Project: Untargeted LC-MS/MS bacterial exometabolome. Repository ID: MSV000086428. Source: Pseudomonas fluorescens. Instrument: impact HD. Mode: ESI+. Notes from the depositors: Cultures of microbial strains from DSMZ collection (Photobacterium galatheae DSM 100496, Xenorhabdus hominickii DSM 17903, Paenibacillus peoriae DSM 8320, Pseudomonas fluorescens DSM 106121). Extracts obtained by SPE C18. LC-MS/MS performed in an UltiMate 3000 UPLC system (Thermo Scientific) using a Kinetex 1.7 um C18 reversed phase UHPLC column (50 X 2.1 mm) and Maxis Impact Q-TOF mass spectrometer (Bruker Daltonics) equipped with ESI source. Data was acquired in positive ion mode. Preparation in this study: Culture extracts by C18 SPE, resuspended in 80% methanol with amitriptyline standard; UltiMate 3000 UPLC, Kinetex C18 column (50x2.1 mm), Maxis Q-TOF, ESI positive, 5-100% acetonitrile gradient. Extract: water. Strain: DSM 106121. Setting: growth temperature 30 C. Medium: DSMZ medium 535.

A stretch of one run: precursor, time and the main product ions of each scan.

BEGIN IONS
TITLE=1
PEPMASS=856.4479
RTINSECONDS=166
643.331 100
397.199 49
284.106 49
644.334 33
496.273 25
856.448 23
369.202 17
610.320 12
398.202 10
186.095 8
709.391 8
645.336 7
285.110 7
497.231 6
497.274 6
214.093 6
468.276 6
611.323 4
END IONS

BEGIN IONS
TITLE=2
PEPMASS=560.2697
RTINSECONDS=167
245.092 100
169.066 40
141.066 26
120.041 14
246.095 12
560.270 10
316.150 9
392.172 8
217.108 8
70.013 7
170.069 4
298.138 4
489.230 3
END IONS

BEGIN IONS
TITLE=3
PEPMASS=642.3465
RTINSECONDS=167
472.235 100
226.095 90
473.224 55
355.149 39
227.080 37
356.134 26
198.096 22
455.210 21
199.081 20
229.095 14
115.045 14
474.226 14
357.164 13
70.013 13
143.082 12
229.132 11
358.152 9
375.177 9
END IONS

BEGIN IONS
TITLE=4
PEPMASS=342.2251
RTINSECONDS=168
229.131 100
70.013 23
230.135 12
86.049 11
183.120 9
211.118 2
END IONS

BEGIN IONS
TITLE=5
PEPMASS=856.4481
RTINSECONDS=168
643.331 100
284.106 52
397.199 49
644.334 34
496.273 25
856.448 20
369.202 17
610.320 11
398.202 10
186.095 7
709.392 7
645.337 7
285.110 7
497.275 6
468.277 6
214.093 6
497.232 6
611.316 5
END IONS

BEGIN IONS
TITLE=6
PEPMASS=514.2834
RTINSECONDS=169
229.131 100
159.043 14
230.135 13
187.043 13
70.013 7
183.120 4
72.029 4
END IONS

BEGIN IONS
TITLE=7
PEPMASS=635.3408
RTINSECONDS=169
314.156 100
217.094 36
215.114 22
243.112 19
315.159 17
197.102 9
372.167 8
259.072 8
296.144 7
86.049 7
102.011 6
225.100 6
241.060 5
354.153 5
419.222 5
391.224 5
70.013 5
427.247 5
END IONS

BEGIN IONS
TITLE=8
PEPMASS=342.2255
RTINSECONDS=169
229.131 100
70.013 22
86.049 19
197.101 16
230.134 11
183.119 9
129.028 6
83.996 5
98.016 3
72.030 3
211.118 2
132.064 2
116.029 2
110.029 2
END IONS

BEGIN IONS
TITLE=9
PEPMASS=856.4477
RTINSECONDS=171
643.331 100
284.106 51
397.199 45
644.335 32
496.273 25
369.203 16
856.449 14
398.201 10
610.320 8
611.308 7
285.110 6
645.336 6
497.274 6
468.277 6
186.095 6
155.048 5
229.131 5
709.390 5
END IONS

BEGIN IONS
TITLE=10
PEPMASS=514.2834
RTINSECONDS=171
229.131 100
230.135 14
159.043 14
187.043 13
70.013 8
72.030 5
183.120 4
END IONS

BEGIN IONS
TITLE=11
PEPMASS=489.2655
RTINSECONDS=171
233.106 100
211.119 72
136.039 72
183.120 63
261.104 52
279.116 42
116.030 31
70.013 22
376.176 21
374.196 17
234.109 16
489.267 14
86.049 13
212.122 8
262.106 8
184.123 7
98.015 6
137.042 6
END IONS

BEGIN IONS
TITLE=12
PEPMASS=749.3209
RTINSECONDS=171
413.231 100
310.088 70
439.139 60
282.090 51
733.428 26
253.109 25
567.204 25
110.029 25
663.328 23
421.128 23
662.826 22
240.076 20
116.030 20
456.166 18
186.095 18
339.189 18
549.192 16
102.011 16
END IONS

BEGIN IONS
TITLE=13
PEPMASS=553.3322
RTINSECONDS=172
229.131 100
212.077 43
553.333 29
440.244 22
325.173 22
211.118 17
309.130 15
183.120 13
230.135 13
343.185 12
184.079 10
326.161 9
70.013 9
195.049 7
308.145 7
267.114 6
167.050 6
441.246 5
END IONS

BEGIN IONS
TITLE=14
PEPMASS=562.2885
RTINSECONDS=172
229.131 100
185.063 20
230.135 13
203.076 13
104.010 12
175.077 12
360.183 8
130.048 6
70.013 5
316.117 5
157.064 3
141.030 2
186.066 2
END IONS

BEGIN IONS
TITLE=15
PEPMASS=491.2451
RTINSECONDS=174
344.169 100
227.079 85
199.081 75
229.095 56
120.041 55
217.109 37
70.013 31
245.106 31
491.246 23
247.107 18
345.172 18
183.084 17
374.161 14
228.082 10
326.156 10
200.084 9
230.098 7
218.112 6
END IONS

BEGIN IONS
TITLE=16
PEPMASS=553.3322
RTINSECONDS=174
229.131 100
212.078 42
553.333 28
325.173 22
440.244 21
211.118 16
309.130 16
230.135 14
183.120 14
343.185 12
326.159 10
184.079 9
70.013 8
195.049 8
267.115 7
167.050 6
308.145 6
441.247 6
END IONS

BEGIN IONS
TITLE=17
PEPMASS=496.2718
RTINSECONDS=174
266.094 100
183.120 89
351.191 88
70.013 32
183.047 17
352.193 17
267.097 15
238.096 15
184.123 12
211.119 8
379.188 8
169.029 7
346.174 6
328.210 6
229.090 4
120.041 4
345.171 4
199.080 3
END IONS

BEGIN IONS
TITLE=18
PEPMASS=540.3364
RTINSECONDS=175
427.248 100
211.119 45
183.120 44
330.189 28
428.251 23
308.181 15
126.016 10
70.013 9
540.337 9
86.049 8
195.085 7
233.127 7
331.191 6
184.124 5
98.015 5
212.122 4
312.177 4
326.192 4
END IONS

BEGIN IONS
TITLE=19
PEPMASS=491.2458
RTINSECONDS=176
344.169 100
227.079 87
199.081 80
120.041 61
229.095 59
217.109 38
245.105 32
70.013 29
491.246 24
345.172 19
247.108 19
183.084 18
374.161 14
228.082 11
326.157 10
200.083 9
230.098 7
118.046 6
END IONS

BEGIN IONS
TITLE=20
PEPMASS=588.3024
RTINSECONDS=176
263.119 100
169.102 89
197.101 73
326.157 58
166.054 28
209.066 23
181.067 19
588.303 17
264.122 16
70.014 15
374.160 11
170.105 10
392.172 10
327.161 10
120.041 9
198.105 8
298.159 5
245.055 4
END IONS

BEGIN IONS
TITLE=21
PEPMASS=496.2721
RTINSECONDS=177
183.120 100
266.094 92
351.190 87
70.013 41
183.047 20
352.193 18
120.041 17
346.175 16
267.097 14
229.089 14
238.095 12
184.123 12
199.080 11
227.081 11
230.097 10
228.083 10
211.119 9
345.172 9
END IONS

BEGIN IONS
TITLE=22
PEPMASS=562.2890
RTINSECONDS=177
229.132 100
185.063 24
230.135 13
203.075 12
208.071 12
104.009 11
175.078 10
70.014 9
245.091 8
86.049 7
360.183 6
130.048 5
183.119 5
169.066 4
288.065 4
141.030 4
120.041 4
284.105 4
END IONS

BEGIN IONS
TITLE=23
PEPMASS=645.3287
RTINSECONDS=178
340.119 100
217.112 37
425.215 32
358.131 29
104.009 26
199.081 24
227.079 23
645.330 22
209.066 21
341.122 20
229.078 14
86.049 13
471.222 13
181.068 12
453.211 12
288.175 12
201.079 8
426.217 8
END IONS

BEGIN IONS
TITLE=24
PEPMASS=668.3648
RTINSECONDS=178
229.131 100
212.078 53
440.244 47
555.312 28
230.135 12
211.119 12
183.120 11
184.079 11
441.247 11
556.315 10
201.097 10
343.185 9
326.156 7
70.013 7
167.050 7
309.134 7
458.254 7
308.181 6
END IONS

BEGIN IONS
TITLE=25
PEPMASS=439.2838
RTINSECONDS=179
229.131 100
326.193 74
183.120 20
70.013 18
327.196 16
211.119 13
86.049 12
230.135 11
126.016 9
98.015 8
195.085 5
184.123 3
167.086 3
439.283 2
212.122 2
169.103 2
END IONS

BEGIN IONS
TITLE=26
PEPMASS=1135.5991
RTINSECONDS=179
328.209 100
568.296 75
437.196 67
409.199 31
338.121 24
569.299 23
169.102 17
329.212 17
438.199 15
197.101 11
550.286 8
410.202 7
570.302 4
339.124 4
551.289 3
439.202 3
330.214 2
END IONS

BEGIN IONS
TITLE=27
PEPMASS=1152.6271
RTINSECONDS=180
568.296 100
328.209 90
590.279 85
437.196 63
569.299 31
409.199 23
338.121 18
588.303 17
591.282 16
329.212 16
438.199 13
169.102 12
344.169 9
550.284 9
197.101 6
570.301 6
410.203 5
589.305 4
END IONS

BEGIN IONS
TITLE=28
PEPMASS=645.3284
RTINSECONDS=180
340.119 100
217.112 40
358.133 31
104.009 29
199.080 29
227.079 29
425.213 28
209.066 26
645.327 22
341.122 20
181.068 17
86.049 16
229.077 15
288.175 14
471.223 13
201.080 12
453.210 11
245.110 9
END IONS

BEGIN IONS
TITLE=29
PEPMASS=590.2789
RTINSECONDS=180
344.169 100
590.279 94
227.079 49
477.190 40
217.109 31
199.081 28
229.095 21
350.192 20
345.172 18
245.106 17
70.013 14
169.102 14
588.304 11
491.246 11
478.193 11
247.107 10
237.098 10
378.115 9
END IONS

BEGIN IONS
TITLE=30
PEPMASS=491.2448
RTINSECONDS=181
344.169 100
227.079 93
199.081 90
120.040 74
229.093 54
217.108 40
245.106 37
70.014 33
183.084 31
345.172 23
491.248 21
247.107 19
374.160 15
136.038 14
129.064 13
200.084 13
183.118 13
201.098 12
END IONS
